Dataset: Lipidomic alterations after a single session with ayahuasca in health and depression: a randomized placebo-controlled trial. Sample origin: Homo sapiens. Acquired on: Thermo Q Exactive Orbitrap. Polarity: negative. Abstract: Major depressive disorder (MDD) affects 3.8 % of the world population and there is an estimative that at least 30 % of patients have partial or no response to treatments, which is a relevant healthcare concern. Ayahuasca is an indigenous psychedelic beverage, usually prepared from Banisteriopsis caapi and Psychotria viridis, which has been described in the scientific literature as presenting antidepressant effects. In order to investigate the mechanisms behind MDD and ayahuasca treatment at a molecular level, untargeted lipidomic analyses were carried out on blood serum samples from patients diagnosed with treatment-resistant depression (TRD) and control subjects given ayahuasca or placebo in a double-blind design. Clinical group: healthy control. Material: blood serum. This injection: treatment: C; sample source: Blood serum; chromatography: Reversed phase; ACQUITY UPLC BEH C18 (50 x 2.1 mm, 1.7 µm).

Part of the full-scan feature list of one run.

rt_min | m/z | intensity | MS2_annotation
11.94 | 257.1032 | 5.5e5 |
11.94 | 389.1820 | 5.4e5 |
11.94 | 417.3223 | 5.0e5 |
11.96 | 357.1919 | 6.7e5 |
11.96 | 253.2173 | 6.2e5 |
11.97 | 315.1450 | 7.6e5 |
11.98 | 228.2049 | 6.6e5 |
11.98 | 271.2281 | 6.6e5 |
11.98 | 259.1551 | 6.6e5 |
11.99 | 297.2799 | 7.4e5 |
11.99 | 331.1763 | 6.5e5 |
11.99 | 275.1502 | 5.8e5 |
11.99 | 226.1449 | 5.6e5 |
11.99 | 361.1870 | 5.2e5 |
11.99 | 289.1293 | 4.9e5 |
12.00 | 297.2435 | 2.5e6 |
12.00 | 269.2487 | 1.9e6 |
12.00 | 417.2123 | 1.2e6 |
12.00 | 281.2486 | 1.1e6 |
12.00 | 683.5947 | 1.0e6 |
12.00 | 659.5502 | 9.8e5 |
12.00 | 273.1345 | 9.5e5 |
12.00 | 423.3844 | 7.7e5 |
12.02 | 283.2643 | 2.1e7 |
12.02 | 255.2330 | 1.7e7 |
12.02 | 285.2072 | 7.0e5 |
12.02 | 217.1081 | 6.1e5 |
12.02 | 113.0609 | 5.7e5 |
12.02 | 403.1972 | 5.7e5 |
12.02 | 363.2027 | 5.3e5 |
12.02 | 225.1135 | 5.2e5 |
12.03 | 431.2286 | 6.9e5 |
12.05 | 241.1082 | 1.0e6 |
12.06 | 401.2182 | 7.3e5 |
12.06 | 144.0454 | 6.0e5 |
12.09 | 199.1704 | 2.2e6 | C12H23O2-
12.09 | 293.1759 | 1.8e6 |
12.09 | 213.1860 | 1.4e6 |
12.09 | 199.0976 | 8.1e5 |
12.09 | 185.0819 | 7.0e5 |
12.09 | 465.4310 | 5.9e5 |
12.11 | 312.1721 | 2.8e6 |
12.11 | 213.1497 | 2.0e6 |
12.11 | 339.2903 | 1.2e6 |
12.11 | 269.2123 | 9.9e5 | C16H29O3-
12.11 | 405.2677 | 7.1e5 |
12.11 | 341.1960 | 6.8e5 |
12.11 | 325.3112 | 5.6e5 |
12.12 | 241.1446 | 6.5e5 |
12.12 | 242.2207 | 5.8e5 |
12.15 | 155.0713 | 7.4e5 |
12.15 | 283.1916 | 7.3e5 |
12.16 | 215.0925 | 1.1e6 |
12.16 | 317.1605 | 9.1e5 |
12.16 | 359.1713 | 7.2e5 |
12.16 | 243.1601 | 6.0e5 |
12.17 | 325.1842 | 1.6e7 | C18H29O3S-
12.17 | 339.1998 | 8.1e6 |
12.17 | 317.1968 | 6.2e5 |
12.18 | 329.1606 | 8.0e5 |
12.19 | 187.0976 | 5.5e5 |
12.21 | 255.1967 | 1.7e6 |
12.21 | 171.1027 | 1.6e6 | C9H15O3-
12.21 | 298.1565 | 1.0e6 |
12.22 | 313.1650 | 1.0e6 |
12.23 | 686.5692 | 7.5e5 |
12.23 | 369.3009 | 6.0e5 |
12.24 | 340.2031 | 1.7e6 |
12.25 | 265.1480 | 2.4e6 |
12.27 | 201.1132 | 9.5e5 | C10H17O4-
12.28 | 169.0870 | 5.3e5 |
12.29 | 207.0121 | 1.9e6 |
12.31 | 250.1449 | 5.4e5 |
12.33 | 411.3481 | 5.3e5 |
12.33 | 227.1654 | 5.2e5 |
12.35 | 297.1530 | 5.8e6 |
12.36 | 375.2027 | 5.9e5 |
12.39 | 139.0070 | 1.6e6 | C3H7O4S-
12.40 | 311.2955 | 5.6e5 |
12.40 | 186.1136 | 5.3e5 |
12.40 | 201.0769 | 5.3e5 |
12.41 | 326.1877 | 2.8e6 |
12.41 | 393.1711 | 1.3e6 |
12.42 | 243.1237 | 8.6e5 |
12.45 | 327.1803 | 8.8e5 |
12.45 | 143.0713 | 7.4e5 |
12.46 | 299.1497 | 8.2e5 |
12.46 | 379.1551 | 5.9e5 |
12.47 | 129.0557 | 1.0e6 | C6H9O3-
12.47 | 259.1187 | 6.1e5 |
12.48 | 311.1687 | 1.5e7 | C17H27O3S-
12.48 | 413.2209 | 5.1e5 |
12.49 | 124.9914 | 1.1e7 |
12.59 | 271.1189 | 7.1e5 |
12.61 | 112.9856 | 4.8e6 | C2F3O2-
12.61 | 185.0277 | 1.9e6 | C8H9O3S-
12.61 | 279.0392 | 1.0e6 |
12.65 | 100.9336 | 1.4e6 |
12.66 | 158.9754 | 8.8e6 |
12.66 | 115.9207 | 6.1e6 |
